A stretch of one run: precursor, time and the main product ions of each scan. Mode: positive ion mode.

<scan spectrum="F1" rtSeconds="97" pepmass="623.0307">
<mz_array>289.942 331.953 351.959 353.957 393.970 395.969 413.977 415.972 455.988 457.985 475.995 477.989 478.987 540.006 541.011 558.016 559.022 623.033</mz_array>
<intensity_array>7 9 6 4 22 4 12 14 15 5 20 37 5 100 11 34 5 95</intensity_array>
</scan>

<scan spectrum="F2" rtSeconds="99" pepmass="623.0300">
<mz_array>289.944 331.953 351.962 353.958 373.968 393.970 395.965 413.977 415.973 455.988 457.984 475.994 477.990 478.993 540.006 541.011 558.017 623.032</mz_array>
<intensity_array>6 10 6 4 5 20 4 12 14 20 6 23 38 4 100 16 32 97</intensity_array>
</scan>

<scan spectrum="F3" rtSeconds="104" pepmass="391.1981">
<mz_array>84.044 102.053 110.075 120.080 129.067 129.101 130.048 136.077 147.076 149.024 169.132 197.130 215.135 217.136 227.101 244.129 251.141 335.092</mz_array>
<intensity_array>15 19 15 53 12 17 19 22 60 30 28 100 13 19 19 74 11 15</intensity_array>
</scan>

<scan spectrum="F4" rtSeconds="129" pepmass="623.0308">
<mz_array>269.939 287.948 289.942 331.955 333.953 351.962 353.955 393.970 413.978 415.974 455.988 457.988 475.995 477.989 540.006 541.009 558.015 623.032</mz_array>
<intensity_array>4 5 6 11 4 8 4 17 14 13 18 6 20 39 100 10 28 94</intensity_array>
</scan>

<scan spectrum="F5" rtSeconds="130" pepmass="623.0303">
<mz_array>289.942 331.954 351.962 353.956 393.970 413.978 415.973 455.987 457.984 475.993 477.989 478.990 540.005 541.010 558.017 559.015 623.033</mz_array>
<intensity_array>5 9 7 5 21 13 15 15 5 23 37 4 100 12 32 4 97</intensity_array>
</scan>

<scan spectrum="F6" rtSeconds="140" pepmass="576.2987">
<mz_array>183.149 213.125 217.128 218.125 226.116 227.102 245.131 275.134 296.153 314.170 315.173 331.158 332.159 350.206 363.180 428.216 429.220 573.311</mz_array>
<intensity_array>8 8 18 8 9 7 36 8 6 100 11 17 6 17 8 28 6 14</intensity_array>
</scan>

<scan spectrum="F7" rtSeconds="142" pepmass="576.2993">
<mz_array>155.089 213.121 217.120 235.115 245.132 249.097 266.125 314.171 315.172 331.164 339.203 363.179 428.214 429.215 500.241 573.309 574.320 576.294</mz_array>
<intensity_array>4 6 28 5 8 5 18 100 13 7 4 7 11 4 3 9 4 5</intensity_array>
</scan>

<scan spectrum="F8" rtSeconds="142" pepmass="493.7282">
<mz_array>148.081 155.080 183.149 229.153 230.115 230.161 240.099 240.171 244.092 258.108 263.136 265.115 268.162 355.125 373.130 449.134 482.203 483.197</mz_array>
<intensity_array>5 26 5 38 100 12 5 8 6 10 6 5 6 6 7 5 6 5</intensity_array>
</scan>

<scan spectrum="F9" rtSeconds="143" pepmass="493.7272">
<mz_array>102.056 133.059 155.080 229.155 230.114 230.157 240.098 241.096 244.094 258.101 263.140 265.114 268.164 355.118 372.151 482.213 483.175 484.170</mz_array>
<intensity_array>5 4 15 69 100 5 7 6 10 8 7 5 4 7 10 4 7 7</intensity_array>
</scan>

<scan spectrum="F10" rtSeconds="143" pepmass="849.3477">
<mz_array>183.147 229.153 230.153 242.149 244.093 245.077 262.101 292.136 346.127 375.149 375.188 475.158 486.204 561.260 570.247 588.244 716.305 849.335</mz_array>
<intensity_array>11 100 8 10 8 14 33 6 8 7 9 8 9 8 8 19 8 27</intensity_array>
</scan>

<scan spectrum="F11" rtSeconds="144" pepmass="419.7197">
<mz_array>110.069 112.075 115.052 130.047 146.027 147.030 148.065 156.077 160.044 189.083 199.094 213.082 227.110 245.096 246.099 253.095 273.082 274.094</mz_array>
<intensity_array>6 5 6 7 100 8 13 7 6 5 9 5 5 30 11 4 9 5</intensity_array>
</scan>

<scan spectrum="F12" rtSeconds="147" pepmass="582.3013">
<mz_array>96.068 110.072 131.049 155.080 183.150 203.102 217.120 227.119 228.027 258.158 278.121 279.129 314.170 315.183 356.183 567.332 575.313 579.310</mz_array>
<intensity_array>8 10 7 10 9 12 19 7 8 8 20 8 100 9 7 8 9 7</intensity_array>
</scan>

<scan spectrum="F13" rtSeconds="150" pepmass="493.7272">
<mz_array>129.067 133.063 155.085 183.150 216.097 229.155 230.114 230.156 240.097 241.085 243.111 244.094 258.110 354.147 355.124 372.156 373.138 448.144</mz_array>
<intensity_array>6 7 10 10 7 100 40 7 31 9 6 7 19 11 6 7 9 6</intensity_array>
</scan>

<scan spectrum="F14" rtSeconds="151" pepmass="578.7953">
<mz_array>129.100 198.124 217.119 218.121 226.120 245.126 246.132 314.171 315.172 316.172 326.182 354.176 355.180 376.188 428.215 575.284 576.274 577.277</mz_array>
<intensity_array>6 4 100 17 5 5 5 49 8 6 8 6 4 8 5 7 11 9</intensity_array>
</scan>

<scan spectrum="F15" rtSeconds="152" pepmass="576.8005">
<mz_array>217.120 218.120 226.120 229.160 245.129 246.127 266.124 314.170 315.175 331.159 337.152 350.140 354.177 428.210 429.211 574.307 575.282 576.799</mz_array>
<intensity_array>100 14 9 8 38 12 10 66 9 33 9 12 14 39 15 10 44 12</intensity_array>
</scan>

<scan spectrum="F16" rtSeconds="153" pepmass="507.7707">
<mz_array>110.068 116.068 136.076 199.109 217.118 218.121 227.110 244.136 256.130 266.123 266.160 314.170 315.175 391.209 419.204 446.227 476.257 491.243</mz_array>
<intensity_array>10 10 7 12 49 9 9 8 19 14 8 100 23 14 8 9 15 9</intensity_array>
</scan>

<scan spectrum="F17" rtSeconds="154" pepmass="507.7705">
<mz_array>110.072 147.074 199.107 203.102 217.118 218.122 244.125 244.165 266.124 296.162 314.173 315.174 345.174 363.174 448.267 474.208 476.261 491.237</mz_array>
<intensity_array>14 7 8 8 59 9 7 16 21 14 100 9 6 7 8 26 15 13</intensity_array>
</scan>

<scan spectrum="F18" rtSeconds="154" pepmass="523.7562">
<mz_array>110.074 120.083 130.052 133.062 183.150 187.107 199.109 211.144 213.121 217.118 218.126 227.113 244.133 245.078 314.172 315.173 316.180 463.230</mz_array>
<intensity_array>5 5 6 5 7 7 10 9 9 81 8 6 10 8 100 19 5 8</intensity_array>
</scan>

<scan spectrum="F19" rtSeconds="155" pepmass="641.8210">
<mz_array>101.066 185.098 215.114 217.117 241.105 244.135 258.139 269.105 305.107 314.169 315.172 380.140 397.167 413.207 485.246 525.327 632.276 640.236</mz_array>
<intensity_array>5 6 6 18 8 15 6 11 6 100 17 6 12 6 5 6 6 6</intensity_array>
</scan>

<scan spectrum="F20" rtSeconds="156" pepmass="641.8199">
<mz_array>155.089 203.110 211.145 217.120 235.121 244.126 269.108 297.160 314.171 315.172 316.181 326.164 397.163 397.205 524.311 573.312 631.273 640.317</mz_array>
<intensity_array>3 3 7 15 5 6 13 5 100 16 4 3 15 3 4 12 4 3</intensity_array>
</scan>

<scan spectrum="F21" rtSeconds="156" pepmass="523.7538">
<mz_array>133.058 198.117 199.069 199.108 211.146 213.121 216.134 217.119 218.120 244.094 244.129 245.123 314.172 315.176 327.166 328.139 374.182 474.224</mz_array>
<intensity_array>5 3 4 5 4 13 3 100 11 7 9 4 61 14 3 5 4 3</intensity_array>
</scan>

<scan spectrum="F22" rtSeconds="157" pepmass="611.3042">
<mz_array>116.074 129.107 133.058 148.061 195.108 213.126 217.122 235.116 244.127 257.078 314.128 314.173 315.175 316.170 332.146 333.145 551.724 611.311</mz_array>
<intensity_array>8 10 10 10 10 8 38 7 13 10 8 100 16 10 8 8 8 11</intensity_array>
</scan>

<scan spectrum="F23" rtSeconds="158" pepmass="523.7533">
<mz_array>84.080 102.055 129.103 133.062 199.109 201.126 217.117 218.123 227.106 229.114 231.097 244.092 244.130 245.112 246.117 314.172 470.211 474.218</mz_array>
<intensity_array>3 5 10 10 10 9 100 10 4 6 4 9 7 15 3 14 3 4</intensity_array>
</scan>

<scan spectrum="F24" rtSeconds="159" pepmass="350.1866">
<mz_array>84.043 98.097 107.055 109.075 110.070 128.107 130.090 132.083 139.086 147.112 148.117 151.057 163.052 176.118 188.042 188.070 264.068 350.190</mz_array>
<intensity_array>21 26 19 21 55 22 23 26 38 20 20 18 28 27 27 20 18 100</intensity_array>
</scan>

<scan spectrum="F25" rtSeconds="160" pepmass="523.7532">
<mz_array>86.097 129.104 130.045 133.061 199.108 201.123 217.118 218.123 229.118 231.099 242.189 244.095 244.129 245.112 314.172 358.160 443.217 490.291</mz_array>
<intensity_array>6 14 6 7 6 20 100 8 14 6 4 8 8 29 10 6 5 4</intensity_array>
</scan>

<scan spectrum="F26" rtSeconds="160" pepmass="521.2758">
<mz_array>102.054 116.067 120.065 129.101 133.061 199.110 201.124 202.126 217.118 218.122 229.118 244.092 244.129 245.114 259.097 314.172 358.167 443.213</mz_array>
<intensity_array>6 5 6 9 12 5 22 5 100 10 32 4 8 37 4 4 10 13</intensity_array>
</scan>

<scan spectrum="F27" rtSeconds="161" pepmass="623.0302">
<mz_array>289.945 291.938 292.923 331.952 352.946 353.954 393.969 413.981 415.971 455.988 457.982 475.994 477.988 478.990 540.006 541.008 558.016 623.031</mz_array>
<intensity_array>6 4 4 9 5 6 22 8 15 17 5 16 34 6 86 10 29 100</intensity_array>
</scan>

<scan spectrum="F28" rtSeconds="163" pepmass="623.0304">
<mz_array>287.947 289.943 331.956 333.950 351.961 393.970 413.975 415.972 455.987 457.984 475.995 477.990 478.993 540.005 541.006 558.017 559.015 623.031</mz_array>
<intensity_array>6 5 6 5 10 16 11 15 18 5 18 38 6 94 10 25 5 100</intensity_array>
</scan>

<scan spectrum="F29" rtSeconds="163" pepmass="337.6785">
<mz_array>100.076 110.073 115.090 129.100 130.050 136.075 137.080 143.118 147.076 166.068 171.116 227.105 233.127 234.130 244.129 245.133 261.121 268.165</mz_array>
<intensity_array>4 4 4 4 34 16 4 39 43 5 6 15 35 4 100 11 16 6</intensity_array>
</scan>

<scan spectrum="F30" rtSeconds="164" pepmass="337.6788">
<mz_array>84.043 115.086 120.079 130.049 131.057 136.075 143.117 147.075 148.078 171.113 197.127 198.126 227.105 233.130 234.130 244.129 245.132 261.123</mz_array>
<intensity_array>4 5 4 40 4 32 86 75 4 10 8 6 27 60 9 100 10 23</intensity_array>
</scan>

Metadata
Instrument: maXis
Sample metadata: treatment: Phenalanocholic acid; time: 24 h; setting: bioreactor
Dataset: Bile Acid Bioreactor Samples
